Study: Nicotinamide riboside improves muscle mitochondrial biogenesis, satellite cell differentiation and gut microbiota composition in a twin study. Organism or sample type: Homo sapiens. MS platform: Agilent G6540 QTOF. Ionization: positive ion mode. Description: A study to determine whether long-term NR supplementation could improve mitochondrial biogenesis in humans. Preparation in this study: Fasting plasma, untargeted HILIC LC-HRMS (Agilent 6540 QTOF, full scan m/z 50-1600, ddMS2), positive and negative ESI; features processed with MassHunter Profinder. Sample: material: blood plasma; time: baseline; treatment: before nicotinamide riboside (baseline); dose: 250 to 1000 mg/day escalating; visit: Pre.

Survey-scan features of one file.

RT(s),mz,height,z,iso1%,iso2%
25,560.465,1.3e4,-,-,-
25,604.384,1.2e4,-,-,-
25,1194.818,5.6e3,1,71,-
25,894.753,5.0e3,1,67,-
25,918.751,3.7e3,-,-,-
25,868.739,3.3e3,-,-,-
25,942.753,2.8e3,-,-,-
25,944.767,2.5e3,-,-,-
26,515.414,1.1e6,1,33,9
26,532.440,1.1e6,1,33,9
26,663.456,8.5e5,1,45,10
26,537.396,5.2e4,1,33,10
26,604.461,4.8e4,1,35,11
26,559.451,2.4e4,-,-,-
26,553.370,2.4e4,1,33,16
26,621.311,2.1e4,-,-,-
26,329.215,2.0e4,1,20,-
26,707.492,1.2e4,1,70,-
26,499.436,1.1e4,1,31,-
26,473.318,1.0e4,1,37,-
26,750.406,7.2e3,-,-,-
26,546.453,5.5e3,-,-,-
26,920.768,5.2e3,1,61,-
26,721.506,4.8e3,1,46,-
26,870.754,4.4e3,-,-,-
26,896.768,4.3e3,1,55,-
26,801.553,4.3e3,-,-,-
26,872.768,3.8e3,1,67,-
26,922.783,3.8e3,-,-,-
26,573.466,3.6e3,-,-,-
26,587.437,3.1e3,-,-,-
26,347.227,2.5e3,-,-,-
26,431.179,4.3e4,1,32,-
26,430.377,4.0e4,-,-,-
26,531.408,3.8e4,-,-,-
26,429.373,2.6e4,-,-,-
26,637.306,1.8e4,-,-,-
26,654.333,1.6e4,1,40,10
26,647.459,1.4e4,1,45,-
26,566.410,6.0e3,1,57,-
26,445.369,4.2e3,-,-,-
26,565.405,4.0e3,-,-,-
26,549.409,3.8e3,-,-,-
26,874.785,2.9e3,-,-,-
26,279.160,2.9e3,-,-,-
27,585.272,7.0e5,1,37,7
27,338.342,1.8e5,1,24,5
27,228.196,1.6e5,1,13,-
27,226.181,1.6e5,-,-,-
27,244.191,7.5e4,1,13,-
27,622.308,4.7e4,1,34,16
27,714.370,2.3e4,1,38,-
27,369.352,1.9e4,-,-,-
27,551.424,1.7e4,1,43,-
27,742.401,1.6e4,1,48,-
27,401.341,1.4e4,-,-,-
27,311.307,8.8e3,-,-,-
27,728.385,7.8e3,-,-,-
27,399.250,7.0e3,-,-,-
27,256.227,6.5e3,-,-,-
27,191.144,6.2e3,-,-,-
27,694.330,5.8e3,-,-,-
27,254.212,5.8e3,-,-,-
27,269.227,5.7e3,-,-,-
27,214.180,4.0e3,-,-,-
27,530.310,4.0e3,-,-,-
27,193.159,3.8e3,-,-,-
27,242.177,3.6e3,-,-,-
27,896.298,3.6e3,-,-,-
27,630.326,3.1e3,-,-,-
27,756.413,3.0e3,-,-,-
27,366.373,2.7e3,-,-,-
27,568.297,2.7e6,1,26,6
27,640.318,1.4e5,1,30,8
27,816.423,7.7e4,1,40,10
27,584.264,7.6e4,-,-,-
27,392.192,7.0e4,1,20,-
27,299.139,4.4e4,1,18,-
27,575.467,2.4e4,1,40,-
27,177.055,2.0e4,-,-,-
27,577.482,1.7e4,1,36,-
27,223.097,1.5e4,-,-,-
27,436.218,1.5e4,-,-,-
27,336.325,1.1e4,1,24,-
27,595.496,1.1e4,-,-,-
27,279.233,1.0e4,1,22,-
27,464.213,1.0e4,-,-,-
27,573.452,8.5e3,1,42,-
27,524.273,8.2e3,1,28,-
27,593.478,8.1e3,1,45,-
27,557.454,7.8e3,1,40,-
27,386.218,7.8e3,-,-,-
27,430.244,7.2e3,-,-,-
27,149.023,6.1e3,-,-,-
27,581.240,6.0e3,-,-,-
27,352.321,5.9e3,-,-,-
27,299.258,5.9e3,-,-,-
27,450.234,5.8e3,-,-,-
27,354.336,5.4e3,-,-,-
27,475.298,5.2e3,1,38,-
27,281.247,5.0e3,-,-,-
27,712.339,4.9e3,-,-,-
27,547.520,4.8e3,-,-,-
27,99.044,4.6e3,-,-,-
27,519.406,3.8e3,-,-,-
27,303.144,3.5e3,-,-,-
27,579.497,3.5e3,-,-,-
27,312.157,3.2e3,-,-,-
27,342.191,3.1e3,-,-,-
27,870.435,3.1e3,-,-,-
27,718.401,2.8e3,-,-,-
27,347.171,2.6e3,-,-,-
28,368.088,2.4e5,1,16,5
28,320.171,9.4e4,1,16,3
28,198.185,2.7e4,-,-,-
28,424.363,1.3e4,1,32,-
28,468.390,1.2e4,1,38,-
28,380.337,9.5e3,1,31,-
28,556.297,7.6e3,-,-,-
28,496.276,7.2e3,-,-,-
28,295.227,7.0e3,-,-,-
28,698.360,6.0e3,1,38,-
28,521.419,5.9e3,1,34,-
28,158.154,5.8e3,-,-,-
28,300.290,4.5e3,-,-,-
28,540.446,4.4e3,-,-,-
28,297.243,4.3e3,-,-,-
28,540.302,4.3e3,-,-,-
28,417.228,4.2e3,-,-,-
28,315.195,3.1e3,-,-,-
28,541.295,2.9e3,-,-,-
28,313.237,2.6e3,-,-,-
28,277.217,2.5e3,-,-,-
29,400.078,3.2e5,1,17,5
29,415.212,3.0e4,-,-,-
29,432.239,1.7e4,-,-,-
29,183.078,1.2e4,-,-,-
29,512.416,9.2e3,-,-,-
29,556.443,6.5e3,-,-,-
29,430.009,5.2e3,-,-,-
29,417.335,5.0e3,-,-,-
29,716.403,4.9e3,-,-,-
29,315.134,4.7e3,-,-,-
29,672.379,4.7e3,-,-,-
29,628.354,4.3e3,-,-,-
29,600.468,3.6e3,1,37,-
29,433.329,3.2e3,-,-,-
29,445.248,2.8e3,-,-,-
29,207.160,1.4e5,1,10,-
29,387.193,6.6e4,1,23,-
29,224.186,2.6e4,-,-,-
29,431.316,2.3e4,1,32,-
29,131.107,1.8e4,-,-,-
29,212.020,1.7e4,-,-,-
29,200.165,1.3e4,-,-,-
29,73.064,1.2e4,-,-,-
29,354.072,1.1e4,-,-,-
29,109.101,8.4e3,-,-,-
29,636.358,5.6e3,-,-,-
29,437.373,5.2e3,-,-,-
29,804.458,4.4e3,1,40,-
29,127.112,4.2e3,-,-,-
29,848.485,3.3e3,-,-,-
29,764.410,2.5e3,-,-,-
30,182.058,2.0e4,-,-,-
30,165.031,1.3e4,-,-,-
30,447.310,1.2e4,1,32,-
30,338.181,9.7e3,1,19,-
30,406.208,4.9e3,-,-,-
30,470.259,4.0e3,-,-,-
31,384.084,2.3e5,1,18,-
31,514.287,8.2e4,1,26,5
31,249.134,4.0e4,1,10,-
31,655.318,1.4e4,1,37,8
31,200.038,1.2e4,-,-,-
31,762.412,6.7e3,-,-,-
31,436.253,6.1e3,-,-,-
31,446.005,5.4e3,-,-,-
31,251.185,3.9e3,-,-,-
31,138.055,3.3e3,-,-,-
31,512.271,2.9e3,-,-,-
31,536.271,2.8e3,-,-,-
31,266.161,3.7e4,1,14,-
31,136.112,6.1e3,-,-,-
31,140.107,4.2e3,-,-,-
31,304.301,3.3e3,-,-,-
32,284.332,4.4e3,-,-,-
32,336.318,2.6e3,-,-,-
32,111.117,2.6e3,-,-,-
32,357.279,2.6e4,-,-,-
32,411.330,7.9e3,-,-,-
32,211.145,7.1e3,-,-,-
32,416.073,5.6e3,-,-,-
32,240.145,4.4e3,-,-,-
32,396.224,4.3e3,-,-,-
32,449.325,3.8e3,-,-,-
33,195.089,6.4e5,1,9,1
33,138.066,7.4e3,-,-,-
33,172.097,4.3e3,-,-,-
33,193.144,2.5e3,-,-,-
34,152.071,1.6e5,1,9,-
34,198.053,3.9e4,-,-,-
34,156.102,2.5e4,-,-,-
34,181.026,2.4e4,-,-,-
34,370.208,5.9e3,-,-,-
34,225.064,5.5e3,-,-,-
34,197.129,5.0e3,-,-,-
34,589.302,4.6e3,1,40,-
34,138.091,3.7e3,-,-,-
34,363.218,3.5e3,-,-,-
34,110.060,3.0e3,-,-,-
34,595.348,7.5e3,1,41,-
34,593.334,6.2e3,1,41,-
35,69.070,4.7e3,-,-,-
35,114.092,2.4e6,1,6,-
35,227.176,2.7e5,-,-,-
35,79.054,5.3e3,-,-,-
35,96.081,5.0e3,-,-,-
35,776.538,3.6e3,1,61,-
36,583.255,1.8e4,-,-,-
36,220.147,6.1e3,-,-,-
36,210.222,5.7e3,-,-,-
37,354.071,9.3e3,-,-,-
37,333.144,7.8e3,1,16,-
37,198.128,3.7e3,-,-,-
37,325.171,4.8e4,1,21,-
37,284.171,1.0e4,-,-,-
37,267.144,9.6e3,-,-,-
37,132.102,5.4e3,-,-,-
37,402.357,2.8e3,-,-,-
38,216.069,1.9e4,-,-,-
38,460.275,1.6e4,-,-,-
38,134.060,8.6e3,-,-,-
38,222.076,7.1e3,-,-,-
38,351.267,4.0e3,-,-,-
38,156.102,4.6e4,1,9,-
38,585.270,1.9e4,1,26,6
38,144.102,1.9e4,-,-,-
38,584.262,1.8e4,-,-,-
38,192.106,1.1e4,-,-,-
38,112.075,9.7e3,-,-,-
38,665.245,9.4e3,1,43,-
38,166.159,8.5e3,-,-,-
38,144.175,6.3e3,-,-,-
38,538.483,4.2e3,-,-,-
38,184.206,3.2e3,-,-,-
39,100.075,9.9e4,-,-,-
39,181.072,3.8e4,1,8,-
39,199.144,1.2e4,-,-,-
39,874.668,7.8e3,1,62,-
39,228.232,7.7e3,1,15,-
39,876.682,6.5e3,-,-,-
39,872.653,5.4e3,1,60,-
39,879.572,3.4e3,-,-,-
40,792.592,3.0e5,1,43,-
40,818.607,2.2e5,1,47,-
40,790.577,2.0e5,1,47,-
40,816.591,5.2e4,1,51,-
40,854.570,4.3e4,1,52,-
40,856.583,2.4e4,-,-,-
40,846.635,1.4e4,-,-,-
40,862.632,1.3e4,1,51,29
40,852.554,1.2e4,-,-,-
40,858.598,1.0e4,-,-,-
40,860.617,9.3e3,-,-,-
40,844.620,7.1e3,1,56,-
40,880.583,6.2e3,-,-,-
40,834.604,1.4e6,1,51,27
40,810.603,1.2e6,1,44,28
40,832.588,3.0e5,1,50,-
40,794.607,2.9e5,1,44,-
40,766.577,2.6e5,1,43,-
40,768.591,1.4e5,1,39,-
40,830.572,8.6e4,1,50,-
40,130.159,4.0e4,-,-,-
40,765.564,3.7e4,-,-,-
40,829.558,8.6e3,-,-,-
41,806.573,3.4e6,1,49,-
41,808.587,2.0e6,1,43,-
41,1588.138,1.7e5,1,84,94
41,804.557,9.8e4,1,49,-
41,1586.124,6.9e4,1,107,-
41,742.576,3.9e4,1,48,-
41,1576.164,1.3e4,1,69,-
41,1550.152,8.6e3,1,77,-
41,1579.173,5.4e3,-,-,-
42,782.572,2.3e6,1,45,-
42,780.557,1.9e6,1,46,-
42,784.587,1.6e6,1,43,-
42,786.603,1.3e6,1,44,17
42,1564.137,1.5e5,1,86,-
42,1562.122,7.3e4,-,-,-
42,778.541,4.9e4,1,47,-
42,426.359,1.5e4,1,27,-
42,1555.164,4.7e3,-,-,-
42,1524.130,4.1e3,1,69,-
42,428.373,3.7e3,-,-,-
42,1581.180,2.8e3,1,88,-
42,758.572,5.8e6,1,46,-
42,760.586,2.2e6,1,37,9
42,756.557,4.7e5,1,46,-
42,1516.138,2.9e5,1,91,92
42,1540.136,1.7e5,1,76,103
42,1538.122,9.8e4,1,90,-
42,1514.120,5.2e4,1,85,-
42,772.588,5.1e4,1,46,-
42,754.540,4.2e4,1,48,-
42,184.074,2.8e4,1,7,-
42,400.343,1.8e4,1,21,-
42,1512.104,1.4e4,1,76,-
42,1536.106,1.0e4,1,97,-
42,1530.147,7.4e3,-,-,-
42,125.000,5.1e3,-,-,-
42,1503.131,4.7e3,-,-,-
42,1511.096,4.3e3,-,-,-
42,1529.144,4.1e3,-,-,-
42,1527.142,3.6e3,-,-,-
43,732.556,4.0e5,1,43,19
43,730.540,1.8e5,1,42,-
43,706.539,8.1e4,1,42,9
43,185.129,5.1e4,1,11,-
43,746.572,4.2e4,-,-,-
43,1490.118,3.4e4,1,80,59
43,704.523,3.0e4,1,39,-
43,195.123,2.4e4,1,10,-
43,728.524,1.5e4,1,50,-
43,1488.102,1.5e4,1,90,-
43,720.555,1.2e4,1,48,-
43,232.028,1.2e4,-,-,-
43,1464.101,8.4e3,1,80,47
43,398.327,5.4e3,1,39,-
43,1462.084,4.1e3,-,-,-
43,126.091,3.7e3,-,-,-
43,1486.086,3.3e3,1,97,-
43,370.295,3.6e4,1,24,-
43,678.508,2.6e4,1,42,11
43,372.311,1.5e4,1,27,-
43,358.295,9.4e3,1,28,-
43,392.279,8.6e3,1,28,-
43,122.096,6.3e3,-,-,-
43,316.212,3.9e3,-,-,-
43,1534.120,3.4e3,1,72,-
43,249.054,3.4e3,-,-,-
43,212.149,3.3e3,-,-,-
43,394.296,3.1e3,-,-,-
43,168.123,2.5e3,-,-,-
44,585.271,4.0e4,1,32,8
44,184.170,2.0e4,-,-,-
44,368.280,1.9e4,1,24,-
44,750.544,1.8e4,1,43,-
44,749.533,1.1e4,-,-,-
44,724.526,7.8e3,1,48,-
44,1342.832,7.6e3,1,78,70
44,151.096,6.2e3,-,-,-
44,798.575,5.6e3,-,-,-
44,570.310,4.0e3,-,-,-
44,650.476,3.8e3,-,-,-
44,1508.105,3.4e3,1,89,-
44,1366.831,2.9e3,-,-,-
44,1368.846,2.7e3,-,-,-
45,332.150,1.8e4,1,17,-
45,792.571,1.5e4,-,-,-
45,356.279,8.4e3,1,30,-
45,722.514,8.0e3,1,43,-
45,464.386,4.2e3,1,31,-
45,800.583,3.3e3,1,44,-
45,142.159,3.0e3,-,-,-
45,568.296,2.5e3,-,-,-
45,764.524,3.6e4,1,47,-
45,344.280,3.0e4,1,24,4
45,776.577,1.1e4,1,44,-
45,114.091,1.0e4,1,9,-
45,366.264,5.3e3,1,22,-
45,330.263,3.7e3,1,21,-
45,136.112,3.6e3,-,-,-
46,342.264,2.9e4,1,23,-
46,774.569,1.4e4,1,51,-
46,740.521,9.0e3,1,50,-
46,1522.093,3.0e3,1,96,106
46,138.128,5.5e3,-,-,-
46,738.506,5.1e3,1,49,-
47,164.074,6.5e3,-,-,-
48,340.249,5.3e3,1,25,-
48,716.523,5.0e3,1,56,-
49,116.071,4.0e3,-,-,-
49,284.295,3.3e3,-,-,-
49,316.249,8.3e4,1,19,3
49,328.248,3.8e4,1,23,-
49,153.066,3.6e4,1,7,-
49,146.980,3.9e3,-,-,-
49,198.128,3.2e3,-,-,-
49,339.345,3.1e3,-,-,-
50,140.144,1.7e4,1,8,-
50,386.290,7.0e3,1,25,-
50,146.081,5.9e3,-,-,-
50,86.060,2.8e3,-,-,-
51,338.233,6.9e3,1,20,-
51,174.149,5.3e4,1,9,-
51,284.171,1.2e4,1,19,-
51,183.113,9.2e3,1,9,-
